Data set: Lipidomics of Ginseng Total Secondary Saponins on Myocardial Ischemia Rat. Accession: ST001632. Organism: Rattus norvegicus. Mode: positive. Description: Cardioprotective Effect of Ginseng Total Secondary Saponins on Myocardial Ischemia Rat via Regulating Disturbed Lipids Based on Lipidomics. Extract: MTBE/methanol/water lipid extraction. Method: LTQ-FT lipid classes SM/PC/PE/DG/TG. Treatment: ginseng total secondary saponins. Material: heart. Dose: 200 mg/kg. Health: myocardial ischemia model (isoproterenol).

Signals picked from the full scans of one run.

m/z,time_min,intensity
621.303,7.23,2.8e4
570.283,7.27,1.5e4
494.324,7.28,8.2e4
482.324,7.28,1.3e4
516.306,7.28,1.2e4
478.322,7.31,1.0e5
526.314,7.31,3.0e4
509.287,7.31,1.8e4
568.340,7.39,1.2e6
590.321,7.39,1.1e5
542.321,7.42,1.5e5
520.340,7.44,2.7e6
1039.673,7.44,1.0e5
1063.673,7.45,2.0e5
566.322,7.45,1.1e5
544.339,7.48,3.5e6
1069.626,7.48,2.6e5
1087.673,7.48,1.5e5
548.275,7.48,5.0e4
526.293,7.50,1.2e6
1051.578,7.50,2.3e5
526.279,7.53,3.9e4
526.268,7.53,1.8e4
1027.578,7.54,3.6e5
478.293,7.54,2.1e5
979.578,7.54,1.6e5
1045.625,7.54,1.5e5
502.293,7.56,1.6e6
1003.578,7.56,5.7e5
568.340,7.56,3.9e5
1021.625,7.60,1.4e5
502.272,7.60,2.0e4
520.340,7.62,1.2e6
1063.673,7.63,5.0e4
526.279,7.63,2.7e4
527.296,7.65,2.4e5
1051.578,7.65,1.2e5
1069.625,7.65,1.0e5
546.346,7.65,5.9e4
502.310,7.68,3.0e4
570.355,7.69,2.3e5
478.293,7.71,1.2e5
979.578,7.71,1.1e5
502.293,7.72,1.3e6
1003.578,7.72,4.3e5
524.275,7.74,8.3e4
998.552,7.74,3.8e4
1029.594,7.75,7.9e4
514.293,7.75,7.8e4
524.298,7.75,1.9e4
528.308,7.79,4.3e5
974.552,7.79,4.8e4
997.625,7.79,4.4e4
496.327,7.79,3.4e4
950.552,7.79,2.5e4
1023.642,7.80,4.0e4
944.599,7.80,3.3e4
496.351,7.80,1.1e4
518.322,7.82,6.9e4
496.340,7.83,1.4e6
490.293,7.83,1.2e5
968.598,7.83,7.5e4
473.266,7.83,4.9e4
449.266,7.83,4.1e4
986.572,7.83,2.4e4
1012.590,7.83,2.3e4
969.565,7.83,2.2e4
497.331,7.83,1.1e4
485.287,7.85,3.1e5
502.314,7.85,1.7e5
546.355,7.85,1.2e5
570.355,7.85,1.1e5
507.269,7.85,6.2e4
467.277,7.85,4.2e4
466.293,7.85,3.8e4
938.573,7.88,3.7e4
454.293,7.89,2.3e5
476.275,7.89,2.4e4
701.494,7.89,1.8e4
981.593,7.91,3.4e4
530.315,7.92,1.7e4
528.308,7.94,4.2e5
964.589,7.94,4.9e4
1038.606,7.94,4.4e4
504.308,7.94,3.9e4
550.290,7.94,3.5e4
528.329,7.97,5.1e5
496.327,7.97,3.1e4
1021.599,7.97,3.1e4
511.303,7.98,3.3e5
533.285,7.98,8.3e4
1006.636,7.98,7.6e4
493.293,7.98,3.3e4
814.577,7.98,1.7e4
496.327,8.00,6.9e4
496.339,8.03,2.9e6
518.322,8.03,2.1e5
991.672,8.03,1.7e5
1013.655,8.03,3.0e4
1023.641,8.03,2.4e4
949.625,8.06,5.8e4
1017.689,8.06,5.4e4
992.585,8.06,1.6e4
522.355,8.08,1.1e6
544.337,8.09,7.8e4
981.593,8.09,5.7e4
907.578,8.11,1.0e5
1043.704,8.11,2.4e4
454.293,8.12,3.5e5
975.640,8.12,1.0e5
964.588,8.14,5.8e4
522.345,8.14,3.8e4
522.379,8.14,1.3e4
511.303,8.17,1.8e5
528.329,8.17,1.3e5
1032.653,8.17,2.0e4
522.386,8.17,1.3e4
933.593,8.18,4.2e4
493.292,8.18,2.4e4
990.604,8.20,3.8e4
480.308,8.23,5.6e5
959.609,8.23,1.4e5
502.290,8.23,6.7e4
904.567,8.24,6.8e4
425.266,8.27,5.1e4
572.371,8.29,2.1e5
442.293,8.29,5.0e4
1001.656,8.29,3.8e4
946.615,8.29,2.3e4
522.355,8.30,1.4e6
544.337,8.30,1.4e5
1051.671,8.35,2.9e4
530.324,8.37,7.7e5
552.306,8.37,7.7e4
482.361,8.37,7.0e4
1059.640,8.37,5.0e4
1010.629,8.37,4.9e4
1009.626,8.41,8.4e4
548.371,8.41,4.4e4
480.308,8.43,7.4e5
959.609,8.43,1.3e5
572.371,8.43,9.4e4
502.290,8.43,8.8e4
981.593,8.43,1.8e4
425.215,8.46,7.7e4
827.439,8.46,4.8e4
420.259,8.46,2.2e4
403.232,8.47,1.3e5
458.384,8.47,3.3e4
451.282,8.50,3.1e4
531.327,8.52,1.6e5
552.306,8.52,6.9e4
980.599,8.52,2.9e4
1059.642,8.53,2.9e4
574.288,8.53,1.4e4
510.355,8.55,6.7e4
468.308,8.55,5.5e4
414.358,8.55,1.8e4
642.212,8.55,1.3e4
644.207,8.61,2.3e5
704.265,8.61,1.7e5
712.195,8.61,1.4e5
618.361,8.61,1.1e5
601.334,8.61,8.4e4
623.316,8.61,3.6e4
518.324,8.61,3.6e4
548.371,8.61,2.9e4
583.324,8.61,2.4e4
501.297,8.61,2.1e4
686.237,8.61,1.7e4
508.376,8.64,4.4e4
526.314,8.69,1.4e5
685.234,8.69,3.2e4
548.296,8.69,2.6e4
484.399,8.69,2.0e4
506.324,8.69,1.8e4
714.202,8.69,1.3e4
706.271,8.71,1.3e4
712.245,8.75,7.3e4
791.333,8.75,1.1e4
466.329,8.75,1.1e4
440.373,8.77,2.3e4
556.339,8.82,2.5e4
701.493,8.93,1.7e4
513.319,8.93,1.6e4
713.198,8.94,3.7e4
814.577,8.94,2.6e4
713.248,8.94,2.2e4
556.339,8.94,1.5e4
482.324,8.96,1.0e5
679.511,8.96,1.6e4
425.215,8.96,1.4e4
504.306,8.97,2.2e4
532.340,9.05,1.7e4
546.353,9.07,3.2e5
524.371,9.08,2.6e6
1047.735,9.08,1.3e5
1005.688,9.14,9.4e4
963.641,9.19,2.8e5
985.622,9.19,4.5e4
482.324,9.20,1.1e6
504.306,9.20,1.1e5
558.355,9.20,1.6e4
934.614,9.23,1.2e5
956.596,9.23,2.7e4
645.211,9.23,1.8e4
470.324,9.25,1.6e5
453.297,9.25,1.5e5
435.287,9.25,3.6e4
905.587,9.27,4.0e4
475.279,9.30,5.2e4
487.281,9.30,1.4e4
509.264,9.31,2.9e4
497.261,9.31,1.2e4
508.340,9.39,2.7e4
712.245,9.42,2.0e4
713.198,9.42,1.2e4
486.415,9.44,2.2e4
510.391,9.44,1.5e4
705.268,9.44,1.3e4
442.389,9.50,5.9e4
403.232,9.53,1.5e4
792.595,9.53,1.4e4
686.572,9.55,2.3e4
691.528,9.55,1.2e4
538.387,9.58,2.5e4
468.405,9.66,1.9e4
496.340,9.68,2.0e4
738.603,9.78,3.0e4
743.559,9.78,1.2e4
461.264,9.81,2.3e4
439.282,9.83,1.5e4
591.296,9.86,2.1e4
494.420,9.87,1.8e4
602.235,9.89,1.8e4
600.238,9.89,1.3e4
654.331,10.01,3.2e4
439.133,10.01,2.6e4
552.402,10.02,1.4e4
425.214,10.22,1.9e4
470.420,10.30,2.4e4
496.436,10.39,1.5e4
814.577,10.42,7.6e4
701.493,10.42,5.7e4
927.661,10.43,1.1e4
733.453,10.48,1.3e4
717.457,10.56,2.5e5
738.387,10.56,3.6e4
449.303,10.56,1.9e4
467.313,10.58,8.3e4
489.295,10.58,6.9e4
484.340,10.60,3.8e4
942.546,10.72,1.6e5
925.519,10.72,9.2e4
403.232,10.72,4.9e4
679.511,10.72,2.5e4
792.595,10.72,2.1e4
413.266,10.72,1.3e4
482.284,10.74,2.8e4
947.502,10.74,2.4e4
814.577,10.75,5.7e4
702.496,10.75,1.9e4
447.344,10.80,2.7e4
442.389,10.87,3.9e4
447.344,10.87,2.4e4
498.452,10.95,1.2e4
477.394,10.96,1.3e4
524.467,10.98,1.4e4
803.542,11.03,3.9e5
798.587,11.03,1.2e5
819.517,11.03,3.3e4
517.387,11.03,1.2e4
413.266,11.04,2.1e5
454.293,11.04,7.7e4
429.240,11.04,5.6e4
436.342,11.04,1.1e4
675.676,11.06,1.2e5
495.404,11.06,1.2e4
880.510,11.12,1.8e4
944.563,11.12,1.4e4
927.537,11.13,1.2e4
930.525,11.15,1.8e4
913.498,11.17,1.1e4
942.546,11.20,2.7e5
925.520,11.20,1.4e5
403.233,11.20,4.0e4
947.500,11.20,2.8e4
463.378,11.21,5.5e4
814.577,11.21,5.1e4
856.510,11.21,2.0e4
839.484,11.21,1.6e4
883.528,11.29,3.6e5
599.503,11.29,5.7e4
865.498,11.30,4.4e5
696.537,11.32,1.4e4
909.462,11.35,1.9e4
882.524,11.37,7.8e5
887.480,11.37,1.0e5
473.318,11.37,5.2e4
490.345,11.37,3.1e4
865.463,11.37,1.5e4
600.506,11.40,2.2e4
793.598,11.41,3.5e4
476.329,11.41,3.5e4
889.485,11.41,1.6e4
883.492,11.41,1.3e4
679.511,11.44,5.5e4
860.543,11.44,2.9e4
792.595,11.46,5.1e4
403.233,11.46,3.3e4
809.621,11.46,2.9e4
815.580,11.46,2.2e4
526.483,11.46,1.9e4
927.660,11.46,1.5e4
442.389,11.46,1.5e4
803.542,11.46,1.2e4
836.543,11.50,4.0e4
868.509,11.52,2.3e4
801.552,11.55,1.3e5
612.446,11.57,2.1e4
944.562,11.57,1.9e4
943.550,11.57,1.5e4
788.543,11.63,1.5e4
403.233,11.64,2.4e4
717.553,11.64,1.7e4
413.266,11.64,1.5e4
927.661,11.66,2.0e4
828.553,11.69,6.6e4
675.543,11.71,2.2e5
865.498,11.72,3.6e5
878.569,11.72,3.4e5
867.515,11.72,3.0e5
884.541,11.72,1.6e5
754.537,11.72,7.9e4
601.519,11.72,4.6e4
887.481,11.74,3.7e5
889.497,11.74,2.5e5
786.506,11.74,5.1e4
826.536,11.74,5.1e4
814.577,11.75,7.9e4
701.558,11.77,2.6e6
778.538,11.77,3.8e5
723.540,11.77,1.6e5
678.506,11.77,4.9e4
804.553,11.78,4.6e5
780.554,11.78,4.3e5
901.496,11.80,1.5e5
854.568,11.83,8.0e5
896.540,11.83,2.4e5
879.514,11.83,1.1e5
599.503,11.83,4.3e4
788.543,11.84,9.1e4
830.568,11.89,1.7e6
754.537,11.89,1.5e5
852.550,11.89,6.6e4
415.284,11.89,4.9e4
876.559,11.90,1.0e5
812.522,11.92,3.1e4
730.538,11.93,1.9e5
689.558,11.93,6.3e4
762.506,11.93,5.5e4
852.561,11.93,4.3e4
902.575,11.95,1.1e5
792.553,11.95,5.9e4
793.598,11.95,1.8e4
780.553,11.98,7.8e5
788.521,11.98,6.1e5
756.553,11.99,6.7e5
832.586,11.99,1.9e5
878.576,11.99,7.2e4
808.575,12.01,4.7e5
403.284,12.01,1.1e5
828.550,12.02,7.6e4
807.602,12.04,1.8e4
764.542,12.07,8.4e4
782.568,12.08,3.4e6
768.553,12.08,1.7e5
764.521,12.11,1.6e5
744.553,12.11,7.7e4
403.284,12.13,1.1e5
836.542,12.13,7.0e4
806.568,12.14,3.8e6
703.574,12.16,2.1e6
740.522,12.16,1.3e5
904.590,12.17,2.6e5
832.584,12.20,8.0e5
706.537,12.20,2.6e5
729.590,12.20,2.1e5
766.558,12.22,9.0e5
749.532,12.22,1.4e5
577.519,12.22,1.3e5
764.521,12.23,3.8e5
732.553,12.23,3.4e5
782.568,12.26,6.6e6
782.498,12.29,4.3e4
790.537,12.31,2.0e5
782.595,12.31,3.8e4
758.568,12.32,4.3e6
808.584,12.32,1.1e6
784.584,12.38,3.6e6
